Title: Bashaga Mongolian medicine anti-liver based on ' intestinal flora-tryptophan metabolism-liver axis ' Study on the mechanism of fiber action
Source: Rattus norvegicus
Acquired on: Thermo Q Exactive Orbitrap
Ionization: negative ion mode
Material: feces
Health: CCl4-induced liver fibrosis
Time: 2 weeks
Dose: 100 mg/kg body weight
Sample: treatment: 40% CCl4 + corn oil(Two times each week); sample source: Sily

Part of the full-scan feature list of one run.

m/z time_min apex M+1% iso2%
224.8262 5.16 2.2e5 - -
498.2495 5.16 2.2e5 - -
201.8012 5.16 1.8e5 - -
223.1696 5.16 1.8e5 - -
225.9259 5.16 1.5e5 - -
209.9482 5.16 1.4e5 - -
443.2798 5.16 1.3e5 - -
279.7963 5.16 1.3e5 - -
448.3149 5.16 1.2e5 - -
176.8359 5.16 9.8e4 - -
257.8188 5.16 9.3e4 - -
213.8823 5.16 9.3e4 - -
161.8746 5.16 9.2e4 - -
226.8232 5.16 9.1e4 - -
193.9098 5.16 9.0e4 - -
255.8218 5.16 8.3e4 - -
219.8447 5.16 7.2e4 - -
247.8920 5.16 6.6e4 - -
252.7774 5.16 6.0e4 - -
525.3791 5.16 5.4e4 - -
188.8605 5.16 5.2e4 - -
541.3366 5.16 4.9e4 - -
307.8558 5.16 4.0e4 - -
186.8966 5.20 5.1e5 - -
124.8899 5.20 5.0e5 - -
313.2382 5.20 4.7e5 23 -
385.2051 5.20 3.4e5 22 -
245.8943 5.20 3.3e5 - -
471.2419 5.20 2.8e5 - -
213.9159 5.20 2.4e5 - -
327.1807 5.20 2.3e5 - -
222.8291 5.20 2.1e5 - -
225.0551 5.20 2.1e5 - -
103.9188 5.20 1.9e5 - -
212.8839 5.20 1.7e5 - -
188.8937 5.20 1.7e5 - -
149.9119 5.20 1.6e5 - -
240.9015 5.20 1.5e5 - -
552.3060 5.20 1.2e5 - -
193.8147 5.20 1.1e5 - -
492.3410 5.20 9.5e4 - -
306.8153 5.20 8.9e4 - -
120.8974 5.20 8.9e4 - -
178.8329 5.20 7.0e4 - -
362.8751 5.20 6.8e4 - -
142.8673 5.20 6.5e4 - -
589.3183 5.20 5.2e4 - -
323.1243 5.20 4.8e4 - -
661.4890 5.20 4.3e4 - -
449.1847 5.24 3.6e5 - -
335.2226 5.24 1.7e5 - -
498.3516 5.24 1.4e5 - -
221.1176 5.24 1.1e5 - -
484.2553 5.24 9.7e4 - -
227.1283 5.24 9.6e4 - -
279.1598 5.24 6.5e4 - -
326.2051 5.24 5.3e4 - -
287.1862 5.24 4.7e4 - -
170.8830 5.27 5.0e5 - -
174.9550 5.27 4.3e5 - -
145.8610 5.27 2.2e5 - -
541.3149 5.27 2.1e5 49 48
457.2820 5.27 1.7e5 - -
239.9031 5.27 1.5e5 - -
395.1529 5.27 1.4e5 - -
376.2153 5.27 1.3e5 - -
524.3043 5.27 1.2e5 - -
241.1440 5.27 1.2e5 - -
469.2261 5.27 1.1e5 - -
455.2410 5.27 1.0e5 - -
357.2643 5.27 1.0e5 - -
166.8906 5.27 1.0e5 - -
619.2563 5.27 9.4e4 - -
469.2610 5.27 5.2e4 - -
435.2751 5.31 5.7e5 - -
475.3061 5.31 5.4e5 - -
591.3178 5.31 3.5e5 - -
171.0652 5.31 4.3e4 - -
488.3097 5.35 2.2e5 - -
777.3106 5.35 1.7e5 - -
177.0911 5.35 6.9e4 - -
303.1087 5.35 5.7e4 - -
667.2527 5.38 4.6e5 - -
357.1738 5.38 4.5e5 20 -
640.2336 5.38 4.4e5 47 41
535.2366 5.38 4.2e5 25 -
633.2720 5.38 3.6e5 34 -
255.1598 5.38 3.3e5 - -
556.3325 5.38 3.2e5 21 -
251.0921 5.38 2.3e5 - -
613.2139 5.38 2.3e5 - -
285.1258 5.38 1.9e5 - -
521.2577 5.38 1.9e5 - -
668.4005 5.38 1.7e5 - -
522.3251 5.38 1.7e5 - -
669.2543 5.38 1.4e5 - -
315.1268 5.38 1.3e5 - -
650.2614 5.38 1.3e5 - -
600.2784 5.38 1.0e5 - -
563.2672 5.38 9.7e4 - -
337.2383 5.38 7.3e4 - -
517.2825 5.38 3.3e4 - -
207.1019 5.42 5.5e5 - -
317.0662 5.42 3.4e5 - -
498.2891 5.42 3.2e5 - -
359.2435 5.42 2.0e5 - -
179.1067 5.42 1.8e5 - -
615.2110 5.42 1.6e5 - -
207.9178 5.42 1.4e5 - -
648.1835 5.42 1.3e5 - -
292.6218 5.42 1.2e5 - -
243.1597 5.42 1.1e5 - -
325.1656 5.42 8.1e4 - -
383.2227 5.42 6.8e4 - -
555.3888 5.42 4.9e4 - -
457.2956 5.45 4.7e5 28 -
377.2329 5.45 2.0e5 - -
373.1687 5.45 1.6e5 - -
375.2537 5.45 1.1e5 - -
520.2912 5.45 7.4e4 - -
309.1268 5.45 5.8e4 - -
356.0468 5.45 5.3e4 - -
571.1952 5.49 1.4e5 - -
515.2263 5.49 1.3e5 - -
153.8988 5.49 1.3e5 - -
470.2758 5.49 1.0e5 - -
402.3119 5.49 1.0e5 - -
526.3018 5.49 9.8e4 - -
475.3432 5.49 9.1e4 - -
457.2569 5.49 8.8e4 - -
556.1201 5.49 8.3e4 - -
211.8818 5.49 7.2e4 - -
158.8456 5.49 7.2e4 - -
504.2789 5.49 7.1e4 - -
508.2921 5.49 5.9e4 - -
465.3219 5.53 5.4e5 28 -
445.2955 5.53 4.6e5 - -
503.2316 5.53 3.8e5 - -
349.2018 5.53 2.9e5 - -
433.2952 5.53 2.2e5 - -
249.9964 5.53 1.8e5 - -
191.9453 5.53 1.8e5 - -
383.2071 5.53 1.2e5 - -
379.2490 5.53 1.1e5 - -
468.2599 5.53 1.0e5 - -
351.1834 5.53 7.9e4 - -
570.3644 5.53 7.8e4 - -
392.1824 5.53 7.1e4 - -
549.2518 5.53 5.6e4 - -
362.8749 5.53 4.9e4 - -
229.1802 5.53 4.2e4 - -
535.3637 5.56 4.7e5 39 -
485.2903 5.56 4.6e5 33 -
659.3175 5.56 3.9e5 - -
586.2989 5.56 2.8e5 33 -
506.2945 5.56 2.7e5 - -
544.1767 5.56 2.2e5 - -
552.1267 5.56 2.1e5 34 95
507.2961 5.56 1.9e5 - -
477.3581 5.56 1.9e5 - -
259.1911 5.56 1.5e5 - -
547.2729 5.56 1.4e5 - -
572.3429 5.56 1.1e5 - -
409.2048 5.56 9.6e4 - -
293.6297 5.56 9.5e4 - -
509.2570 5.56 8.8e4 - -
582.2125 5.56 7.0e4 - -
129.0180 5.56 6.2e4 - -
254.9150 5.56 5.2e4 - -
469.2954 5.60 1.1e5 - -
433.2231 5.60 8.6e4 - -
545.2782 5.64 4.3e5 - -
459.3110 5.64 2.9e5 - -
391.2130 5.64 2.0e5 - -
526.3200 5.64 2.0e5 - -
528.1892 5.64 1.9e5 - -
423.2054 5.64 1.8e5 - -
129.9744 5.64 1.6e5 - -
483.2742 5.64 1.5e5 - -
483.3323 5.64 1.4e5 - -
457.2807 5.64 1.3e5 - -
477.3216 5.67 5.6e5 - -
447.3114 5.67 5.5e5 - -
410.2308 5.67 4.7e5 - -
517.3163 5.67 4.2e5 - -
523.2730 5.67 4.1e5 - -
491.3376 5.67 3.9e5 - -
594.3068 5.67 3.8e5 - -
521.2425 5.67 3.7e5 31 -
325.2015 5.67 3.4e5 - -
580.1969 5.67 3.2e5 - -
437.2510 5.67 2.9e5 - -
865.6169 5.67 2.9e5 - -
513.2880 5.67 2.8e5 - -
511.3271 5.67 2.8e5 - -
553.2840 5.67 2.7e5 - -
446.2988 5.67 2.5e5 - -
401.1999 5.67 2.5e5 - -
951.4876 5.67 2.3e5 62 -
187.9408 5.67 2.1e5 - -
657.4570 5.67 1.9e5 - -
521.3120 5.67 1.9e5 - -
439.2706 5.67 1.6e5 - -
501.2895 5.67 8.4e4 - -
487.2364 5.71 5.3e5 - -
781.5617 5.71 5.3e5 49 -
799.5712 5.71 4.9e5 - -
135.9697 5.71 4.8e5 - -
427.2610 5.71 4.6e5 - -
539.3575 5.71 4.1e5 - -
867.5299 5.71 4.1e5 51 -
493.3531 5.71 4.0e5 28 -
719.4130 5.71 3.6e5 - -
535.2195 5.71 3.5e5 - -
421.1898 5.71 3.5e5 - -
605.2027 5.71 2.9e5 - -
509.3116 5.71 2.9e5 - -
655.4418 5.71 2.8e5 - -
527.2635 5.71 2.8e5 - -
555.2987 5.71 2.7e5 - -
578.2186 5.71 2.6e5 45 -
475.2468 5.71 2.5e5 - -
585.3093 5.71 2.5e5 - -
511.2721 5.71 2.5e5 - -
525.2883 5.71 2.4e5 - -
555.2088 5.71 2.3e5 - -
505.2646 5.71 2.2e5 - -
523.3638 5.71 2.2e5 - -
498.3182 5.71 2.2e5 50 -
527.3043 5.71 2.1e5 - -
873.5452 5.71 2.0e5 - -
557.3687 5.71 2.0e5 - -
103.3320 5.71 1.9e5 - -
103.3338 5.71 1.5e5 - -
541.2826 5.71 1.3e5 - -
557.3121 5.71 1.3e5 - -
863.6021 5.71 1.2e5 - -
495.3688 5.71 1.1e5 - -
281.9340 5.71 1.1e5 - -
543.2977 5.71 9.0e4 - -
492.2136 5.71 8.6e4 - -
467.3009 5.71 8.0e4 - -
529.3192 5.71 7.9e4 - -
311.1685 5.71 7.4e4 - -
900.4903 5.71 7.2e4 - -
389.2329 5.71 5.8e4 - -
519.3323 5.74 5.6e5 22 -
476.2626 5.74 4.9e5 31 -
423.1846 5.74 4.4e5 - -
491.3008 5.74 3.9e5 21 -
554.2044 5.74 3.7e5 - -
527.1860 5.74 3.1e5 - -
112.9842 5.74 1.9e5 - -
311.1497 5.74 1.4e5 - -
383.2419 5.74 1.4e5 - -
511.3101 5.74 1.1e5 - -
505.3534 5.78 3.6e5 27 -
449.2908 5.78 2.7e5 - -
535.2729 5.78 1.6e5 - -
285.2071 5.78 1.3e5 - -
549.2884 5.78 1.2e5 - -
393.1950 5.81 4.2e5 - -
448.3061 5.81 3.9e5 - -
459.2984 5.81 1.3e5 - -
435.2510 5.81 1.3e5 - -
158.8455 5.81 1.2e5 - -
419.2799 5.81 7.5e4 - -
525.2518 5.81 3.2e4 - -
533.3478 5.85 5.7e5 - -
680.3267 5.85 5.4e5 - -
164.8350 5.85 4.6e5 - -
191.8542 5.85 3.6e5 - -
649.2674 5.85 3.3e5 - -
633.2719 5.85 3.2e5 - -
712.2639 5.85 2.9e5 - -
695.2733 5.85 2.6e5 - -
731.4939 5.85 2.3e5 - -
702.3084 5.85 1.8e5 - -
249.9965 5.85 1.8e5 - -
622.2659 5.85 1.7e5 - -
139.8715 5.85 1.6e5 - -
638.2972 5.85 1.5e5 - -
355.2489 5.85 1.1e5 - -
451.3065 5.85 1.0e5 - -
507.3683 5.85 9.4e4 - -
494.3197 5.85 9.2e4 - -
176.0343 5.85 7.6e4 - -
573.1966 5.85 7.1e4 - -
210.9247 5.85 3.5e4 - -
403.2484 5.88 4.0e5 21 -
491.2103 5.88 3.2e5 - -
459.1787 5.88 2.2e5 - -
877.6179 5.88 1.7e5 - -
462.3191 5.88 1.5e5 - -
585.4001 5.88 1.4e5 59 -
159.8775 5.88 1.2e5 - -
558.3643 5.88 1.0e5 - -
365.1968 5.88 7.1e4 - -
492.3411 5.88 6.5e4 - -
397.2590 5.88 5.8e4 - -
287.2225 5.92 5.0e5 - -
124.8899 5.92 4.7e5 - -
549.2523 5.92 3.8e5 - -
497.2936 5.92 3.8e5 24 -
349.2147 5.92 3.2e5 - -
399.1842 5.92 2.5e5 - -
511.3853 5.92 1.8e5 - -
309.2068 5.92 1.7e5 - -
407.2105 5.92 1.5e5 - -
459.1146 5.92 9.2e4 - -
349.2382 5.92 8.9e4 - -
161.8746 5.92 7.4e4 - -
395.2430 5.92 4.3e4 - -
280.1241 5.95 5.7e5 - -
494.3963 5.95 2.0e5 - -
377.2330 5.95 1.6e5 - -
652.1976 5.95 1.2e5 - -
487.1734 5.95 1.2e5 - -
523.3633 5.95 1.1e5 - -
111.0186 5.95 5.4e4 - -
491.2469 5.95 5.3e4 - -
474.2927 5.95 5.1e4 - -
510.3255 5.99 4.0e5 - -
584.2833 5.99 3.6e5 28 -
679.2165 5.99 2.6e5 - -
365.2329 5.99 1.9e5 - -
307.1912 5.99 1.8e5 - -
483.3113 5.99 1.7e5 - -
562.3012 5.99 1.3e5 - -
251.2012 5.99 8.8e4 - -
878.6203 5.99 7.8e4 - -
426.2499 5.99 5.8e4 - -
221.1540 6.03 5.3e5 - -
535.1995 6.03 3.8e5 32 -
452.2649 6.03 3.5e5 - -
279.1598 6.03 1.8e5 - -
519.2779 6.03 1.6e5 - -
361.1632 6.03 1.6e5 - -
474.2468 6.03 1.5e5 - -
631.2563 6.03 1.4e5 - -
531.3316 6.03 1.3e5 - -
569.1798 6.03 1.2e5 - -
552.1891 6.03 1.2e5 - -
220.1460 6.03 1.1e5 - -
335.2226 6.03 9.3e4 - -
386.2913 6.03 8.4e4 - -
529.2414 6.03 8.0e4 - -
603.1867 6.03 7.2e4 - -
441.2855 6.03 6.8e4 - -
451.2156 6.03 6.0e4 - -
533.3110 6.03 5.2e4 - -
478.3613 6.03 5.1e4 - -
554.3479 6.06 5.3e5 46 12
463.3428 6.06 4.1e5 - -
513.3428 6.06 2.0e5 31 -
349.2019 6.06 9.0e4 - -
471.2420 6.06 8.8e4 - -
401.2348 6.06 7.1e4 - -
512.3222 6.06 6.6e4 - -
323.1862 6.06 6.0e4 - -
551.3583 6.06 6.0e4 - -
455.2800 6.06 5.9e4 - -
169.8864 6.06 5.2e4 - -
479.2832 6.06 3.3e4 - -
280.6259 6.10 2.0e5 - -
542.3162 6.10 1.3e5 - -
425.2001 6.10 6.3e4 - -
648.2471 6.10 5.5e4 - -
507.2770 6.10 5.4e4 - -
488.3095 6.10 4.1e4 - -
127.0136 6.10 3.7e4 - -
387.2539 6.13 3.8e5 24 -
665.2367 6.13 2.0e5 40 -
643.3231 6.13 1.5e5 40 -
638.2178 6.13 1.4e5 41 -
443.2469 6.13 1.3e5 - -
381.2262 6.13 7.4e4 - -
379.2143 6.13 6.7e4 - -
184.9014 6.13 5.8e4 - -
225.1490 6.13 4.6e4 - -
439.2694 6.13 4.1e4 - -
217.8770 6.13 3.3e4 - -
469.3158 6.13 3.2e4 - -
465.2981 6.17 1.4e5 - -
215.1645 6.17 1.4e5 - -
570.3033 6.17 1.2e5 - -
466.3250 6.17 1.1e5 - -
464.3457 6.17 9.9e4 - -
289.8840 6.17 5.5e4 - -
545.3142 6.17 5.5e4 - -
659.4730 6.17 3.7e4 - -
453.2620 6.21 4.5e5 27 -
277.1806 6.21 1.9e5 - -
476.2629 6.21 1.6e5 44 -
233.1541 6.21 1.2e5 - -
448.3149 6.21 1.1e5 - -
538.2180 6.21 9.8e4 - -
359.2260 6.21 9.2e4 - -
293.2119 6.21 9.2e4 - -
554.2048 6.21 6.8e4 - -
